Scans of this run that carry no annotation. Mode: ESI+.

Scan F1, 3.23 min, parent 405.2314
81.0672(2)
109.1018(1)
165.1625(1)
253.2624(3)
279.2288(1)
293.2640(1)
321.2755(1)
323.2266(100)
327.2927(5)
341.2358(5)
345.2119(10)
364.2535(14)
370.2864(2)
388.1921(2)
405.2291(57)

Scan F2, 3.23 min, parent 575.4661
149.0231(3)
150.0268(1)
205.0848(1)
206.0977(1)
279.1616(6)
279.2306(1)
280.1620(5)
389.3387(3)
403.3456(1)
433.3180(1)
437.3539(1)
461.3640(2)
515.3232(1)
516.3150(1)
521.4347(1)
521.4702(1)
539.4332(2)
539.4573(2)
557.4535(11)
558.4546(3)
573.6605(1)
575.4604(100)

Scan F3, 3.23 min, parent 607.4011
59.0610(1)
165.0909(4)
165.1012(1)
301.1433(68)
301.1854(1)
323.2270(100)
329.2437(48)
341.2361(8)
429.3754(2)
431.3775(16)
547.2559(9)
547.3420(9)
572.5004(3)
589.2823(4)
589.4639(4)
590.4712(5)
590.4975(3)
607.3954(76)

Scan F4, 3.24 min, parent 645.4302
301.0803(2)
301.1399(100)
367.2843(11)
472.8461(1)
585.3911(1)
586.4009(1)

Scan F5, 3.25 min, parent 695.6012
59.0631(1)
350.1973(2)
350.3073(2)
351.3074(100)
355.2154(1)
580.5395(32)
635.4527(8)
635.4973(1)
695.6027(42)

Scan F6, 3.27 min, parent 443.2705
309.2097(48)
323.2249(100)
324.2243(2)
325.2313(1)
327.2230(2)
341.2376(5)
383.2451(26)
443.2642(65)

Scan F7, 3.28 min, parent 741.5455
184.0689(5)
185.0716(3)
397.2930(1)
523.3291(4)
659.2679(7)
659.5307(4)
681.4561(7)
681.4855(3)
681.5206(7)
681.5469(7)
705.4652(6)
724.4230(4)
741.5561(100)

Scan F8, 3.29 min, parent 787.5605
184.0726(10)
309.2080(22)
401.2488(3)
401.2648(2)
443.2672(100)
443.3147(2)
443.3473(21)
475.2850(3)
503.1930(8)
503.2163(5)
635.4933(4)
635.5198(3)
653.4932(11)
667.4798(2)
667.5222(11)
667.5488(4)
705.4484(3)
727.4352(2)
727.4479(2)
727.4683(6)
727.4931(6)
727.5432(32)
727.5857(6)

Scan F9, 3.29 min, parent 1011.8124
309.2106(3)
323.2284(2)
383.2400(2)
635.5013(2)
653.5012(2)
653.5319(1)
667.5159(68)
667.5719(1)
727.4269(1)
727.5207(3)
727.5437(7)
951.6774(2)
951.7406(1)
951.8130(4)
1011.8101(100)

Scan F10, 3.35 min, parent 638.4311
59.0621(12)
165.0307(3)
298.1143(1)
353.1866(5)
354.1901(8)
464.9972(1)
525.2054(1)
526.2014(3)
526.2337(2)
527.0356(1)
578.1996(2)
581.2742(4)
582.2807(29)
603.0922(1)
621.2950(2)
621.3248(2)
621.4991(1)
621.5284(2)
638.4292(100)

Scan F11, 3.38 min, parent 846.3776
119.0862(2)
133.0654(1)
184.0749(3)
261.1062(1)
263.1343(2)
279.1196(7)
279.1394(2)
397.2018(4)
433.1562(1)
551.2371(13)
561.1899(3)
695.2665(2)
695.2902(2)
828.5519(2)
829.3500(100)
846.3762(99)

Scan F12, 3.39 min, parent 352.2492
57.0769(2)
59.0641(3)
74.0978(100)
84.0809(4)
137.1302(1)
149.0229(6)
201.0452(6)
251.0792(6)
292.0506(3)
299.2667(2)
311.1398(4)
335.2837(5)
335.3062(2)
352.2492(74)

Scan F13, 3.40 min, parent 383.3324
81.0695(1)
88.1122(1)
104.9878(1)
135.1228(1)
145.1026(1)
163.1479(1)
174.9185(1)
247.2340(1)
253.1904(1)
296.2941(1)
301.1395(46)
304.3065(1)
322.9920(1)
323.2287(14)
334.2828(1)
383.3319(100)

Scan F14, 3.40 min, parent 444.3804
59.0617(12)
59.0711(2)
137.1269(2)
185.1188(4)
203.1198(2)
301.1583(2)
315.1785(2)
323.2109(3)
323.2312(3)
324.2152(2)
324.2267(11)
324.2392(3)
340.0070(2)
345.3237(4)
381.3777(15)
384.2462(2)
391.3543(7)
395.3111(9)
409.3210(5)
409.3724(6)
427.3481(5)
427.3833(20)
444.3784(100)

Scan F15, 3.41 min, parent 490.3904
59.0634(2)
83.0927(4)
100.1130(40)
111.0430(6)
143.0719(5)
149.0216(2)
185.0770(1)
217.1070(2)
313.2727(33)
371.1694(1)
414.3521(6)
432.3550(17)
432.3708(4)
455.3426(84)
455.3737(9)
473.3263(1)
473.3708(12)
490.3839(100)

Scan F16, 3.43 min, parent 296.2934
121.0276(3)
149.0229(100)
205.0860(17)
279.1587(19)
296.2924(18)

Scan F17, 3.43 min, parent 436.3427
57.0717(1)
71.0838(1)
71.0895(1)
88.1101(1)
113.1333(2)
149.0230(36)
167.0327(7)
217.0464(1)
261.0414(1)
261.1619(4)
279.1540(3)
279.1675(4)
279.1979(1)
377.1233(4)
391.2864(54)
395.1085(5)
400.3340(1)
418.3706(3)
419.3097(2)
419.3632(1)
419.3739(5)
436.3409(100)

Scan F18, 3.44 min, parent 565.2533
59.0578(4)
215.1393(26)
215.1493(17)
223.0508(14)
239.0516(15)
271.1925(16)
279.1127(25)
279.1252(44)
335.1562(14)
335.1731(9)
356.0662(14)
377.0906(5)
453.1219(21)
453.1501(24)
509.1743(86)
509.1936(100)

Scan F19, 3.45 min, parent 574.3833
86.0922(1)
93.0717(1)
95.0830(1)
104.1066(2)
107.0914(2)
145.0982(2)
147.1207(1)
149.0229(37)
159.1238(2)
161.1328(3)
184.1511(2)
205.0856(37)
277.2147(14)
279.1591(91)
279.2292(7)
285.2178(1)
296.1856(5)
296.2381(2)
296.2970(1)
369.3348(2)
373.3028(2)
445.3300(2)
460.3569(1)
471.2926(1)
515.3126(31)
521.4326(3)
521.4614(2)
539.4186(3)
539.4473(10)
557.4587(40)
557.4977(1)
572.6334(2)
574.3827(100)

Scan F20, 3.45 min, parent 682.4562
59.0610(7)
88.1108(1)
119.0899(2)
133.0652(4)
237.1492(1)
307.1174(3)
307.1332(1)
411.1762(7)
531.2733(9)
545.2468(1)
545.2714(2)
581.2820(9)
637.3294(24)
637.3554(13)
637.3892(1)
665.3126(1)
665.3519(25)
673.4923(1)
673.9796(1)
682.4476(100)

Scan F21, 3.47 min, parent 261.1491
54.9881(8)
98.9742(100)
99.9772(52)
105.0708(11)
140.0006(66)
140.9737(86)
141.0015(67)
158.9927(62)
159.0340(20)
159.9999(25)
160.0358(20)
202.1031(37)
243.1179(8)
261.1486(17)

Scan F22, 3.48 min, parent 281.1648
57.0731(1)
84.0805(2)
93.0338(2)
121.0284(5)
122.0315(2)
123.0345(5)
149.0217(54)
150.0257(77)
150.0575(1)
151.0275(100)
160.9844(2)
203.0521(1)
205.0886(3)
206.0868(5)
206.0981(2)
207.0919(20)
207.1351(1)
281.1656(35)

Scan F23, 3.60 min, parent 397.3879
59.0624(100)
85.0627(8)
88.1173(53)
107.0809(9)
119.0266(55)
119.0831(45)
128.9474(23)
131.0914(10)
134.0919(13)
137.0928(7)
155.0294(84)
173.0442(100)
193.1915(4)
256.9706(19)
263.1317(23)
285.1660(47)
333.2316(5)
334.9395(16)
337.2356(74)
337.2624(27)
339.1566(21)
379.2688(11)
379.3609(17)
380.3016(45)

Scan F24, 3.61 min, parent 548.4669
109.1006(2)
119.0853(21)
121.1002(1)
133.0639(4)
135.0805(2)
147.1127(2)
177.1252(1)
181.1220(2)
184.0715(1)
233.1898(1)
235.1487(3)
243.1114(1)
251.2016(11)
263.1219(3)
263.1312(1)
279.2306(14)
385.3483(2)
397.2017(11)
411.1747(1)
411.1887(4)
428.3713(1)
489.2372(1)
489.2614(5)
495.4287(6)
513.4372(12)
529.5751(2)
530.4979(1)
531.2734(100)
531.3907(2)
531.4440(30)
548.4637(55)

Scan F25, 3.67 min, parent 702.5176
133.0655(1)
177.0891(10)
184.0717(1)
221.1120(1)
301.1386(3)
302.1428(2)
312.3293(2)
391.2889(1)
423.3426(6)
424.3451(10)
424.3689(1)
429.0923(1)
503.2751(1)
503.2941(1)
616.1655(1)
617.3994(1)
639.4501(1)
642.4021(1)
642.4520(2)
644.4619(1)
685.4377(1)
702.5175(100)

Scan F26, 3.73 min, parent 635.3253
163.1105(3)
215.1587(1)
219.1727(5)
223.0496(1)
241.1999(1)
271.2053(2)
279.1132(1)
335.1787(1)
357.1368(1)
361.0965(2)
417.1657(1)
467.1413(5)
523.2027(15)
579.2628(27)
617.3879(1)
618.4176(1)
633.3162(2)
635.3212(100)

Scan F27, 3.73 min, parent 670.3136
329.0992(2)
541.1557(8)
597.2147(21)
653.2833(100)
653.3554(4)
670.3102(20)

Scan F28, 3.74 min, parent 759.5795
163.1089(1)
184.0724(11)
185.0765(2)
217.1519(1)
217.1655(1)
219.1737(12)
220.0882(1)
266.9786(1)
281.0587(1)
306.1129(1)
346.1823(1)
368.1550(1)
369.2147(1)
468.1989(2)
468.2277(1)
524.2746(13)
564.3297(1)
564.3618(1)
630.3131(2)
657.3990(1)
686.3820(2)
699.2629(1)
699.3870(3)
699.4498(1)
742.4241(3)
742.4548(1)
759.5709(100)

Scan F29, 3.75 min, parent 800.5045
59.0634(4)
113.1324(1)
149.0239(4)
150.0292(2)
151.0280(1)
167.0322(1)
184.0681(1)
261.1458(1)
262.1416(1)
279.1593(2)
281.1592(1)
391.2829(16)
392.2907(17)
392.3214(1)
393.2870(12)
613.0801(1)
666.2749(1)
740.3904(1)
760.5635(1)
764.5604(1)
765.4407(1)
782.5244(3)
782.5530(4)
782.5829(2)
800.4952(100)

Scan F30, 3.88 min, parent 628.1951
73.0477(2)
147.0648(1)
149.0442(1)
207.0314(6)
223.0629(25)
241.0734(4)
266.9991(17)
281.0511(18)
297.0822(9)
341.0173(18)
355.0704(83)
371.1018(100)
389.1125(3)
429.0883(17)
445.1206(31)
577.1285(1)
593.1594(9)
611.1686(7)
628.1965(68)

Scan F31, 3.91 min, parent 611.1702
73.0557(7)
207.0353(11)
220.9755(3)
221.1304(4)
223.0658(17)
241.0772(12)
266.9892(6)
267.0077(15)
281.0502(30)
307.1118(10)
341.0182(14)
355.0592(26)
355.0761(94)
356.0657(7)
371.0919(78)
371.1100(100)
400.9627(11)
413.2719(15)
429.0953(8)
445.1258(20)
445.1404(6)

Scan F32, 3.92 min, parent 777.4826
59.0635(2)
163.1136(6)
179.1068(10)
179.1179(4)
203.1468(2)
217.1565(15)
219.1729(74)
260.1633(2)
299.1172(4)
306.1054(8)
468.2041(4)
468.2315(2)
470.2127(2)
499.3918(1)
524.2711(29)
592.2642(16)
616.1685(1)
616.2158(9)
630.3159(10)
648.3209(43)
648.3641(13)
686.3715(8)
686.4023(4)
704.3830(14)
704.4127(18)
715.3931(4)
717.4104(7)
742.4258(14)
742.4575(4)
759.4784(6)
760.4978(3)
777.4821(100)

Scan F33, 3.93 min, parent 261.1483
59.0627(11)
98.9772(100)
99.9811(53)
139.1124(5)
140.9630(5)
141.0080(30)
141.0384(5)
158.9946(29)
159.0321(75)
160.0030(35)
160.0361(92)
201.0564(20)
201.0728(10)
220.0959(27)
261.1491(52)

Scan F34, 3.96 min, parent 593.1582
128.9563(10)
203.0486(3)
221.0860(16)
277.2126(8)
281.0492(8)
339.0491(12)
355.0662(100)
371.1033(17)
388.8546(13)
400.9921(18)
413.2918(18)
426.8395(14)
533.2457(10)
533.2800(16)
533.3419(5)
552.2504(21)
557.4584(5)
558.4703(27)
575.4496(18)
577.1216(11)
593.1643(29)

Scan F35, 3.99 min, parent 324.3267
86.0964(1)
101.0640(1)
121.0277(1)
149.0224(19)
205.0856(7)
279.0968(1)
279.1596(19)
289.1744(1)
307.2554(1)
324.3263(100)

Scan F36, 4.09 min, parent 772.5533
184.0721(15)
413.2676(1)
413.2856(1)
414.2732(1)
668.3566(1)
712.3813(1)
754.5366(55)
755.5582(1)
755.5984(2)
772.5519(100)

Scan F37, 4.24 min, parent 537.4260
59.0622(18)
281.0559(2)
282.0544(4)
337.2046(3)
373.3056(2)
375.2690(2)
375.2811(2)
413.2639(2)
433.2960(2)
477.2942(2)
477.3165(7)
477.3308(4)
477.3497(4)
501.4319(1)
519.4365(2)
519.4569(4)
520.4293(1)
537.4213(100)

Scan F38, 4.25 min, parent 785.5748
184.0725(17)
185.0777(2)
393.2988(11)
394.2999(14)
395.2458(1)
395.3019(10)
413.2611(5)
413.2776(2)
414.2594(2)
414.2738(3)
415.2740(3)
415.2895(1)
681.2025(2)
681.4641(1)
725.3734(2)
725.4058(1)
725.5027(1)
725.5198(1)
725.5483(1)
741.3710(2)
741.4150(1)
767.5111(7)
785.5850(100)

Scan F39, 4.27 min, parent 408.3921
57.0721(2)
71.0866(4)
113.1325(4)
121.0276(1)
149.0228(100)
167.0334(18)
261.1486(4)
279.1599(12)
391.2854(67)
408.3936(1)

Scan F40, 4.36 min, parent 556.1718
73.0508(1)
207.0331(17)
209.0147(1)
223.0648(45)
225.0547(10)
243.0586(4)
251.1019(1)
265.0243(3)
266.9927(4)
267.0076(13)
280.1526(1)
281.0504(57)
297.0816(30)
299.0706(3)
299.0775(9)
301.1440(1)
303.0194(2)
317.0975(2)
347.9244(2)
355.0671(45)
371.1025(63)
373.1093(6)
405.2119(4)
414.2695(1)
495.9692(4)
539.2717(10)
556.1709(100)

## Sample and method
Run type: pooled QC
Method: positive mode QTOF
Study: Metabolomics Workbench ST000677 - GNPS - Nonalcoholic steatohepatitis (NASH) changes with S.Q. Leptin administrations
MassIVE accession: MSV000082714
